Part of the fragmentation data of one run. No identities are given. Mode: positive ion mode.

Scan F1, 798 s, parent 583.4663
strong (>30%): 120.155 146.106 155.008 173.137 369.346 383.249 438.339 492.163 500.770 547.490 565.306 565.635
medium (5-30%): 145.098 160.975 164.114 169.155 407.324 421.815 523.660 525.325 537.398 566.149

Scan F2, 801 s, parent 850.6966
strong (>30%): 850.693
medium (5-30%): 778.536 779.523 782.545
weak (<5%): 97.100 569.447 599.491 610.489 624.487 646.841 723.484 725.553 780.534 791.578 794.063 801.310 804.521 808.464 814.518 831.406 832.580 833.508

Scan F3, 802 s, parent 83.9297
strong (>30%): 51.940
medium (5-30%): 55.054 55.945
weak (<5%): 51.973

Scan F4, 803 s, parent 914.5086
strong (>30%): 778.536
medium (5-30%): 132.098 321.027 502.355 577.515 595.456 629.326 719.474 726.547 743.456 779.542 780.606 802.534 803.539 804.527 810.495 814.519 846.424 846.522 847.441 862.765 875.257

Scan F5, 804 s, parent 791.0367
strong (>30%): 146.981 184.074 649.518 778.532 779.537 780.554
medium (5-30%): 86.095 185.078 607.470 648.390 663.361 720.452 723.543 725.560 726.559 731.456 732.456 743.454 744.473 767.520 768.509 769.023

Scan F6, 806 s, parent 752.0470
strong (>30%): 666.482 725.556
medium (5-30%): 86.095 123.112 184.070 542.487 568.496 569.493 611.491 664.230 667.482 719.460 725.487 726.563 727.555
weak (<5%): 361.276 363.277 520.511 642.375 668.503 726.919 729.047

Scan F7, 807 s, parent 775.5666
strong (>30%): 184.071 481.263 648.408 666.487 725.545 741.519 751.993 752.500
medium (5-30%): 104.107 335.976 373.148 381.130 492.269 571.466 587.245 647.400 668.483 717.509 753.018 757.561 759.514 771.558

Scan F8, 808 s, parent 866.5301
strong (>30%): 820.478
medium (5-30%): 582.256 583.252 725.555 726.552 727.552 781.009 790.471 793.041 793.538 802.548 820.793 821.487 828.533 848.560
weak (<5%): 272.977 287.229 426.229 547.465 820.701 821.927 853.469

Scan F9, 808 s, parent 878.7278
strong (>30%): 86.096 695.503 725.552 878.722
medium (5-30%): 573.743 575.489 595.203 683.463 726.558 778.536 780.540 805.497 805.551 819.489 821.490 826.961 828.540 842.413 845.323 855.989 860.994 870.962

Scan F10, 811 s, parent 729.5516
strong (>30%): 184.073
medium (5-30%): 86.096 146.981 670.449
weak (<5%): 125.001 185.072 524.473 545.449 546.455 652.505 669.449 671.445

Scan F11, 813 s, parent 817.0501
strong (>30%): 804.546 805.554
medium (5-30%): 146.980 502.328 621.485 633.483 645.476 646.495 745.472 746.475 757.477 769.475 806.561
weak (<5%): 184.068 368.340 611.500 758.476 768.534 770.472 794.029 795.031 807.556

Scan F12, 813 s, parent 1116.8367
strong (>30%): 725.556 726.556 804.542
medium (5-30%): 151.144 542.497 545.491 600.097 751.564 752.584 778.513 805.550 1047.623 1078.403 1108.361 1113.441
weak (<5%): 291.006 667.500 726.068 766.527 834.527 873.511 1053.347

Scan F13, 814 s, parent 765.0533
strong (>30%): 184.073 725.555 726.557
medium (5-30%): 86.096 622.487 624.511 625.519 666.484 667.485 745.477 746.480 751.568
weak (<5%): 104.106 146.979 149.135 472.788 545.439 621.480 623.498 727.557 728.517 747.480

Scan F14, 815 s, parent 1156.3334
strong (>30%): 725.553 726.552 751.575 752.572 804.552
medium (5-30%): 146.984 568.486 595.516 622.479 667.483 685.549 727.557 727.578 745.461 751.512 753.580 754.534 778.542 780.556 805.555 806.535 1106.448

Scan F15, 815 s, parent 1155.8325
strong (>30%): 725.555 751.572 752.571 778.539 804.549
medium (5-30%): 283.279 292.101 520.507 538.524 667.465 702.558 723.528 726.531 727.568 752.141 753.577 754.534 803.520 805.550 828.550 829.566 1155.837

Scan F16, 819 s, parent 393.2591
strong (>30%): 60.081 165.037 182.048 184.072 282.042 307.128 385.362
medium (5-30%): 57.068 71.083 146.913 203.932 250.999 262.245 279.251 282.059 307.151 310.057 310.139 325.206 336.181 337.179 347.159

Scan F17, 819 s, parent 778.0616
strong (>30%): 146.982 184.070 464.299 637.511 719.459 725.549 726.557 727.567 728.572 751.577 755.025 769.465
medium (5-30%): 86.095 206.013 645.480 646.477 668.494 669.488 718.505 728.516 745.456 770.459

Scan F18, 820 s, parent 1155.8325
strong (>30%): 692.489 695.453 727.571 732.555 747.008 751.568 754.538 769.462 806.550 807.549 828.549 830.555 871.987 898.386 1133.928
medium (5-30%): 752.583 756.552 804.556 829.542 994.475 1020.460 1155.834

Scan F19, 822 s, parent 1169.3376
strong (>30%): 727.576 751.555 752.573 796.476 804.557 805.541
medium (5-30%): 475.302 692.495 728.565 805.620 829.542 1008.176
weak (<5%): 751.635 828.570

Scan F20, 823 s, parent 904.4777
strong (>30%): 184.070 305.980 564.757 599.504 904.473
medium (5-30%): 602.252 615.778 746.391 837.101
weak (<5%): 745.469 780.567 829.537

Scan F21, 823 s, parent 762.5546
strong (>30%): 184.075 185.072 580.815 608.511 762.559
medium (5-30%): 673.718 721.557 742.541 745.450
weak (<5%): 703.474

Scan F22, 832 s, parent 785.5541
strong (>30%): 184.073 502.329
medium (5-30%): 185.076 478.326
weak (<5%): 86.099 104.108 125.000 186.078 479.682 494.234 498.284 503.328 504.336 575.504 617.391 656.921 657.417 657.911 658.417 726.518 758.552 780.549

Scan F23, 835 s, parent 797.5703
strong (>30%): 184.072
medium (5-30%): 185.075 280.939 780.546 781.550
weak (<5%): 186.076 198.090 478.318 496.775 502.326 526.320 574.263 575.500 611.528 755.491 765.574 782.553 784.589 787.587 788.547 789.564 790.566

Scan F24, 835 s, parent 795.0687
strong (>30%): 184.072 780.550 781.552 782.555 784.580
medium (5-30%): 86.096 146.981 185.075 721.470 722.472 723.480 747.495 748.488 749.495 758.569 759.571 783.560 785.581
weak (<5%): 502.330 597.491 601.518 760.572

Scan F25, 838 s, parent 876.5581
strong (>30%): 808.572 876.559
medium (5-30%): 87.095 99.083 146.983 625.497 806.558 807.571 809.571
weak (<5%): 480.267 623.506 671.794 748.463 750.504 781.573 803.569 805.563 810.083 810.998 817.601 818.569 838.502

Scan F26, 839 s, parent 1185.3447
strong (>30%): 780.550 806.563 807.566
medium (5-30%): 781.550
weak (<5%): 86.094 244.892 265.852 547.059 597.489 623.500 650.419 721.472 723.474 747.496 782.018 782.552 804.545 805.572 806.421 808.567 830.570

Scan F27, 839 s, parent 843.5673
strong (>30%): 843.566
medium (5-30%): 83.113 184.073 660.504 769.542 783.479 784.481 806.569 830.564
weak (<5%): 146.980 514.335 575.264 623.799 625.520 640.032 648.463 771.485 772.488 780.536 781.558 784.588 828.560

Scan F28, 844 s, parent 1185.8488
strong (>30%): 780.546 806.565 807.567
medium (5-30%): 747.493 753.587 754.592 755.584 759.475 765.555 781.547 794.562 807.992 808.577 830.567 1162.355
weak (<5%): 694.502 766.562 781.985 806.982 949.956 1150.966 1167.415

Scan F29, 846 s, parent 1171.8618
strong (>30%): 753.584 754.591 806.562
medium (5-30%): 694.506 731.592 755.593 764.552 780.531 794.568 807.565
weak (<5%): 184.067 475.788 747.492 753.713 754.676 765.560 790.909 791.536 806.498 864.120 968.590 1026.958

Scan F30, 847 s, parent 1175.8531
strong (>30%): 694.506 753.585 754.597 764.560 806.562 814.573 902.556
medium (5-30%): 184.068 737.553 755.483 756.505 772.509 807.558 812.506 814.516 818.565 830.554 832.582 856.562 1049.618 1107.367 1130.471

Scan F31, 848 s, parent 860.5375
strong (>30%): 184.073 237.992 269.014 502.305 519.144 627.518 642.035 753.573 764.560 806.552 807.575 829.011 832.565 837.020
medium (5-30%): 133.102 558.251 589.528 603.521 755.571 759.575 765.564 792.584

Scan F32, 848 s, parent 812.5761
strong (>30%): 184.072
medium (5-30%): 86.096 185.077 186.079 794.577 806.567
weak (<5%): 82.074 87.101 104.107 125.003 504.350 528.352 537.781 602.515 669.414 748.496 753.492 754.594 784.569 795.560 807.555 808.572

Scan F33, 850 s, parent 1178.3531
strong (>30%): 184.072 753.588 754.593 756.545 764.563 765.563 790.571 794.565 806.565 807.564 828.587 832.586 833.578 845.000
medium (5-30%): 757.547 781.561 791.579 792.583 818.550 827.586 835.588 1129.401

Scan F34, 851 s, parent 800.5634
strong (>30%): 184.072 794.562 800.555
medium (5-30%): 146.982 175.147 439.223 478.327 504.345 505.341 611.495 623.497 658.931 730.752 735.496 736.473 748.493 756.557 757.518 778.037 790.567 791.587 795.566

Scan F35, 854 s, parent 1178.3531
strong (>30%): 756.547 790.568 791.573 806.560 832.575
medium (5-30%): 86.095 753.580 754.588 757.561 782.564 783.565 785.549 792.577 794.566 807.573 833.588 856.581 883.333 924.556 1018.694 1097.475 1178.351

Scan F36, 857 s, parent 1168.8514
strong (>30%): 1168.837
medium (5-30%): 504.342 505.341 782.564 783.564 817.599 880.080
weak (<5%): 97.099 184.070 363.983 501.186 506.347 554.264 577.508 760.577 766.577 791.559 792.586 794.590 795.619 810.562 1040.214

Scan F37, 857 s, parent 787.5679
strong (>30%): 478.328 504.345
medium (5-30%): 95.083 109.101 184.072 479.330 505.351 577.519 658.927 659.416 659.919 660.417 782.570 783.566
weak (<5%): 60.081 86.096 499.758 522.247 577.244 646.920 647.407 760.594

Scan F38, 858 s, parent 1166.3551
strong (>30%): 782.561 783.568 790.559 1166.346
medium (5-30%): 184.076 478.329 739.569 753.593 761.594 784.555 785.550 787.032 789.543 791.563 791.594 1039.607
weak (<5%): 724.137 724.494 732.301 760.585 770.611 1030.506

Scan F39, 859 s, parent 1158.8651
strong (>30%): 487.824 651.937 760.592 778.575 782.579 932.670
medium (5-30%): 651.998 766.562 767.569 779.614 782.824 783.583 784.731 1139.000 1139.508
weak (<5%): 779.527 941.476

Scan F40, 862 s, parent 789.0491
strong (>30%): 184.072 185.075 478.328 504.344 505.355 789.047
medium (5-30%): 47.068 86.098 404.291 479.327 496.228 497.229 577.516 599.499 659.417 660.931 724.495 760.573 761.574 782.569 783.572 784.572

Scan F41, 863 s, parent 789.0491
strong (>30%): 184.073 185.078
medium (5-30%): 186.077 478.336 504.338 782.566
weak (<5%): 189.159 307.303 338.272 476.296 496.222 497.320 505.347 577.518 578.510 661.422 723.485 756.589 778.550 783.554 784.572 789.060

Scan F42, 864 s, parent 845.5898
strong (>30%): 832.582 833.583 834.593
medium (5-30%): 86.084 149.095 184.070 185.075 649.520 673.510 774.511 797.507 798.505 799.503 799.535 808.579 835.605
weak (<5%): 86.096 87.099 651.533 778.494 778.563 823.552

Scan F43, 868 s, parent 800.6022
strong (>30%): 184.074 185.076 800.601
medium (5-30%): 186.075 478.318 669.462 767.605 768.550 768.613 770.565 773.464 773.525 774.501 790.540 792.596
weak (<5%): 433.721 507.350 526.318 612.548 757.502 768.673 793.583

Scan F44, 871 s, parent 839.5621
strong (>30%): 184.073 506.357 526.330 808.583
medium (5-30%): 124.999 185.075 225.038 507.369 522.289 524.269 527.331 546.809 627.534 679.933 680.444 680.924 692.433 692.957 756.358 771.560 809.572 810.596

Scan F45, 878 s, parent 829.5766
strong (>30%): 184.072 502.330
medium (5-30%): 392.996 446.294 503.321 504.331 506.355 507.363 521.253 524.256 549.489 553.284 595.305 603.530 610.310 667.637 671.923 681.942 782.555 787.604 808.576 809.582

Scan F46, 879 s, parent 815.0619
strong (>30%): 184.072 502.328 506.358
medium (5-30%): 185.078 186.076 503.335 507.365 603.536 672.413 672.928 805.561 808.589 815.063
weak (<5%): 86.096 408.393 504.340 564.262 593.252 675.927 737.516 755.494 809.589

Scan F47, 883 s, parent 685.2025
strong (>30%): 221.081 341.015 355.067 429.088 430.086 685.200
medium (5-30%): 73.046 207.032 222.089 264.236 266.996 283.047 342.012 343.012 354.967 356.074 357.069 364.278 411.342 430.031 431.086 540.835

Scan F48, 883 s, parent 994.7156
strong (>30%): 994.712
medium (5-30%): 59.072 625.518 749.505 759.544 777.426 808.579 809.591 818.613 834.581 858.523 858.602 859.601 926.570
weak (<5%): 777.612 780.558 782.549 783.571 826.542 859.451 926.711 976.506

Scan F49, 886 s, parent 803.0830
strong (>30%): 796.582 797.589
medium (5-30%): 86.097 146.982 184.072 504.335 613.510 737.506 738.521 749.506 750.508 798.585
weak (<5%): 53.040 95.084 109.100 387.810 539.215 591.527 625.513 743.564 757.875 796.513

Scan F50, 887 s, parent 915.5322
strong (>30%): 324.999 915.526
medium (5-30%): 263.234 281.015 325.995 390.727 504.346 505.342 621.295 743.592 765.482 797.577 808.565 808.679 809.577 818.607 835.598 847.606 847.669 869.526 881.670 902.546

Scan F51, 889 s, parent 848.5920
strong (>30%): 184.072 780.549
medium (5-30%): 86.095 146.980 324.998 550.489 551.488 577.512 593.450 674.939 721.483 729.608 777.523 781.553 781.609 799.512 818.607 819.587 834.585 835.592 836.604 837.606

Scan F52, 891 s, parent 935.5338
strong (>30%): 325.000 834.601 935.529
medium (5-30%): 305.976 808.591 819.608 831.635 835.584 859.572 896.541 902.568 916.934 917.019
weak (<5%): 276.040 323.954 326.305 595.794 620.251 630.529 858.588 887.843 902.605

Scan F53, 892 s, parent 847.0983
strong (>30%): 834.595 835.600
medium (5-30%): 71.073 86.097 184.073 547.470 549.489 550.485 573.483 601.519 675.536 676.535 775.523 776.523 799.523 800.520 836.605
weak (<5%): 146.981 548.477 605.547 651.529 824.074

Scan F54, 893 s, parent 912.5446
strong (>30%): 912.545
medium (5-30%): 121.100 240.010 259.204 278.997 283.999 284.990 447.268 469.276 528.343 574.500 615.479 619.299 759.924 834.597 835.597 836.589 844.616 866.532 867.040 877.733
weak (<5%): 251.000

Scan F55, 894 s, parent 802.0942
strong (>30%): 184.072 768.586 769.591
medium (5-30%): 146.978 185.077 709.513 710.513 741.524 770.603 775.522 776.518
weak (<5%): 56.049 86.096 90.976 231.914 585.517 651.529 652.541 711.504 758.525 771.588 782.399

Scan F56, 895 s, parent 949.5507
strong (>30%): 324.997 459.073 519.833 651.527 772.945 781.566 781.720 834.596 858.591 902.573 917.530 949.541
medium (5-30%): 783.553 819.804 834.738 835.574 836.587 860.596 903.572 904.306 905.545 927.591

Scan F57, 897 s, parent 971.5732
strong (>30%): 835.591
medium (5-30%): 337.016 374.879 715.286 834.591 836.596 903.590 963.028 971.575
weak (<5%): 397.370 664.778 781.609 784.574 818.607 836.547 836.676 842.588 843.594 904.573 908.258 911.060 911.941

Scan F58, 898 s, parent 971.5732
strong (>30%): 835.598
medium (5-30%): 532.133 612.601 768.591 794.915 834.576 834.600 836.606 902.272 902.578 903.585 922.940 939.452 940.495
weak (<5%): 609.453 651.530 734.506 781.616 784.556 904.594 956.039 965.514

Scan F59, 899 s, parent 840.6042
strong (>30%): 184.073 834.593 835.605
medium (5-30%): 161.134 185.078 206.058 324.844 506.352 603.289 607.567 629.548 637.554 651.523 775.532 781.500 783.561 807.602 823.607 824.550 825.259 835.547 836.591

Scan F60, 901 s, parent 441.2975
strong (>30%): 90.976 441.295
medium (5-30%): 51.940 86.097 89.058 158.967 175.146 199.002 211.004 246.802 247.164 264.182 274.787 279.820 314.836 315.152 363.790
weak (<5%): 89.085 109.103 345.280 346.056 408.775

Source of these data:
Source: Homo sapiens
Instrument: 6545 Q-TOF LC/MS
This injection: method: reversed-phase LC; dose: 5 uL injection
Project: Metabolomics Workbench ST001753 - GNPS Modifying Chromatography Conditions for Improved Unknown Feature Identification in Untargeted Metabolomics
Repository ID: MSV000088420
